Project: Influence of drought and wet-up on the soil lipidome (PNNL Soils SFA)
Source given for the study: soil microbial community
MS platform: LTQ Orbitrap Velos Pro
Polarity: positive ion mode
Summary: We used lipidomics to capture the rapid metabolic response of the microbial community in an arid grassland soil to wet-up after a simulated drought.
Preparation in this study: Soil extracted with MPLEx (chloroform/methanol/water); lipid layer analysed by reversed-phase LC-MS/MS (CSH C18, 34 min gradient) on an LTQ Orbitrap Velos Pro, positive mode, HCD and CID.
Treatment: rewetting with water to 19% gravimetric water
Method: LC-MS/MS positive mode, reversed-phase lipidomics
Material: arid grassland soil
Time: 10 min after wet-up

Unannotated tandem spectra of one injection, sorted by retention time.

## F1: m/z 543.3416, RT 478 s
strong (>30%): 486.385 525.383
medium (5-30%): 297.192 368.243 419.276 455.379 475.316 485.371 487.314 507.214 524.372 526.410
weak (<5%): 210.187 290.284 291.243 353.381 363.210 367.249 379.302 403.253 413.351 423.280 429.198 441.333 469.371 473.430 497.443 499.359

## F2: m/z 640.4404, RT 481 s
strong (>30%): 199.054 397.239 595.333
medium (5-30%): 379.208 415.245 539.391 577.414 584.290 622.408
weak (<5%): 181.049 341.233 572.321 576.800 582.453 583.372 596.112

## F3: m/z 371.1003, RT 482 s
strong (>30%): 266.999 285.009 355.069
medium (5-30%): 149.045 281.050
weak (<5%): 147.081 268.977 299.061 315.159 339.037

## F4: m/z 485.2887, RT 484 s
strong (>30%): 133.019 351.123 467.323
medium (5-30%): 147.025 151.078 169.095 187.031 279.060 285.128 303.141 333.120 335.158 417.217
weak (<5%): 111.127 123.090 139.097 153.095 165.099 239.135 243.150 261.081 315.173 429.208 449.439 466.395 468.367

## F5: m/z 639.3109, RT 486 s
strong (>30%): 527.185 583.248
medium (5-30%): 394.089 395.091 526.183 582.245 639.310
weak (<5%): 337.023 338.027 339.028 393.086 470.121 471.122 525.179

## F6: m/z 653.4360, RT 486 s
strong (>30%): 585.364 635.423
medium (5-30%): 347.356 379.024 383.184 397.231 407.392 427.238 499.267 506.308 513.422 517.306 527.232 549.511 551.319 566.534 567.418 569.295 577.379 583.425 584.250 595.459 597.260 617.379 621.585 625.429 636.508 637.122

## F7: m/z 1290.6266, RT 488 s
strong (>30%): 1272.737
medium (5-30%): 479.444 508.124 594.441 682.462 762.385 779.562 874.585 908.792 938.812 992.863 1010.307 1016.986 1032.556 1038.708 1095.665 1100.684 1145.789 1151.128 1164.560 1177.814 1183.990 1204.492 1232.979 1246.405 1258.982 1263.485 1278.568

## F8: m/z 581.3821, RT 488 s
strong (>30%): 525.179
medium (5-30%): 337.023 389.195 393.086 469.117
weak (<5%): 147.117 239.046 309.133 373.200 457.258 513.321

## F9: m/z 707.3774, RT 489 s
strong (>30%): 639.262 689.323
medium (5-30%): 499.225 555.279 567.248 571.255 581.259 583.233 605.311 619.313 621.331 623.361 637.437 651.286
weak (<5%): 513.262 593.473 594.455 639.877 649.544 671.413 690.421

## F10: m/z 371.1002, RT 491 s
strong (>30%): 266.999 285.009 355.069
medium (5-30%): 149.045 281.051
weak (<5%): 247.097 268.977 299.059 315.157 339.038

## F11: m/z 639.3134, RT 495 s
strong (>30%): 527.185 583.248
medium (5-30%): 279.122 293.138 394.088 395.091 526.183 582.245 639.311
weak (<5%): 337.023 338.026 345.169 359.184 393.086 400.377 444.404 470.118 471.124 488.430 499.195 571.252

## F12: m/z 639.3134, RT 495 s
strong (>30%): 583.317
medium (5-30%): 499.253 555.322 571.296 581.638 582.392 621.393
weak (<5%): 513.231 527.339 569.440

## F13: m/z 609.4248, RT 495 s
strong (>30%): 551.352
medium (5-30%): 465.330 496.389 533.345 541.349 591.436
weak (<5%): 483.333 573.433 590.555

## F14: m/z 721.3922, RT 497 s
strong (>30%): 581.315 619.378 653.310 665.342 703.499
medium (5-30%): 513.282 569.359 585.266 597.347 607.521 635.390 637.385 663.448 685.484 702.710
weak (<5%): 359.232 411.369 427.383 429.315 563.337 579.545 596.670 608.512 636.591 651.527 654.244 677.422 704.551

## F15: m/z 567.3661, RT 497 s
strong (>30%): 221.081 233.080 275.127 277.143 293.138 355.191 357.199 363.179 373.200 374.203 375.180 413.229 481.291 495.310 499.299 567.374
medium (5-30%): 135.116 239.091 287.127 289.144 291.123 345.170 347.185 357.178 395.219 411.252 443.240 549.355

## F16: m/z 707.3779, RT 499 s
strong (>30%): 639.322 689.441
medium (5-30%): 499.218 555.383 567.237 571.244 581.239 583.288 605.311 619.364 621.434 623.363 637.437 651.361
weak (<5%): 513.327 569.307 594.514 649.544 671.457 688.697

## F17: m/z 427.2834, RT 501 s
strong (>30%): 303.120 359.187 409.275
medium (5-30%): 357.250 371.190 391.386
weak (<5%): 285.272 301.204 343.291 367.326 381.387 399.439 410.354

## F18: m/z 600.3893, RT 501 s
strong (>30%): 497.335 515.305 565.366 582.470 583.388
medium (5-30%): 215.085 243.137 261.145 409.247 427.208 459.447 477.331 495.356 496.497 498.341 514.511 521.477 531.327 532.291 547.465 564.457 581.434
weak (<5%): 345.274 362.201 391.264 431.356 476.305 544.430

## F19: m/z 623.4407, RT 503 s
strong (>30%): 547.370 565.335
medium (5-30%): 479.246 555.445 605.357
weak (<5%): 567.458 587.454

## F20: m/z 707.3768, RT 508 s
strong (>30%): 639.345 689.449
medium (5-30%): 463.401 499.213 555.215 567.270 571.248 581.273 583.273 594.455 605.301 619.325 621.342 623.350 637.414 638.706 651.286 688.635
weak (<5%): 413.325 513.179 549.384 569.259 576.481 593.321 649.392 671.465 690.538

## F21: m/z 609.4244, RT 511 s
strong (>30%): 551.377
medium (5-30%): 465.346 591.455
weak (<5%): 496.459 533.446 541.383 573.524 590.634

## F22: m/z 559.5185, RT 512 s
strong (>30%): 280.257
medium (5-30%): 245.306 263.216 541.433
weak (<5%): 355.146 491.337 501.393 503.291 523.452 542.405

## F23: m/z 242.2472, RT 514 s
strong (>30%): 200.210
medium (5-30%): 83.044 105.117 121.961 131.083 163.173 172.199 182.167 185.997 188.211 195.248 224.140 225.153 236.229 237.003 239.171
weak (<5%): 169.138 201.178

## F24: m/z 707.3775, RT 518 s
strong (>30%): 571.264 639.339 689.463
medium (5-30%): 463.367 499.182 513.208 555.359 567.251 581.267 583.221 594.466 605.315 619.324 621.328 623.408 637.437 638.713 651.265 671.607 688.513
weak (<5%): 350.300 563.347 569.229 576.522 649.513 661.523 690.564

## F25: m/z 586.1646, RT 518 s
strong (>30%): 293.138 294.141
medium (5-30%): 275.127 277.106 279.122 307.194 317.139 333.169 359.185 360.188
weak (<5%): 132.102 133.101 135.117 147.117 209.081 223.096 239.091 276.130 278.109 280.125 307.146 318.209 334.171 347.182 408.306 501.214 502.216 567.490

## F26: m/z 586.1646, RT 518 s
strong (>30%): 293.053 359.165 501.273 537.092 567.440 568.435
medium (5-30%): 275.065 277.060 279.093 294.160 307.160 333.289 357.140 360.236 372.248 449.233 461.354 499.367 500.479 502.274 505.046 517.404 518.392 519.328 549.572 550.461 551.404 569.438

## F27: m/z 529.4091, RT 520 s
strong (>30%): 437.387 455.398 511.380
medium (5-30%): 381.352 473.340
weak (<5%): 363.351 399.330 472.323 512.077

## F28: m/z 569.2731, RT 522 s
strong (>30%): 293.080 359.137 501.332 513.157 551.352
medium (5-30%): 221.056 261.039 263.037 277.097 287.197 317.186 347.242 349.180 365.159 375.270 413.275 417.252 431.193 433.320 443.347 445.281 481.321 483.305 495.321 499.380 500.370 533.344 550.312

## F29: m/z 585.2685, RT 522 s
strong (>30%): 293.113 359.195 517.382 567.448
medium (5-30%): 277.185 279.083 307.206 333.258 449.360 461.345 499.381 501.368 515.493 516.447 529.431 549.482 566.419 568.460
weak (<5%): 347.222 381.237 429.233 445.334 460.369 483.441 493.484 497.374 498.378 500.387

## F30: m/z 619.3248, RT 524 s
strong (>30%): 343.156 409.205 493.312 495.293 551.379 563.260 601.379
medium (5-30%): 261.084 415.241 549.374 573.432 583.430
weak (<5%): 277.053 287.118 289.055 325.192 329.111 347.195 357.195 397.302 479.242 481.224 483.408 533.357 535.403 545.225 550.491 575.475
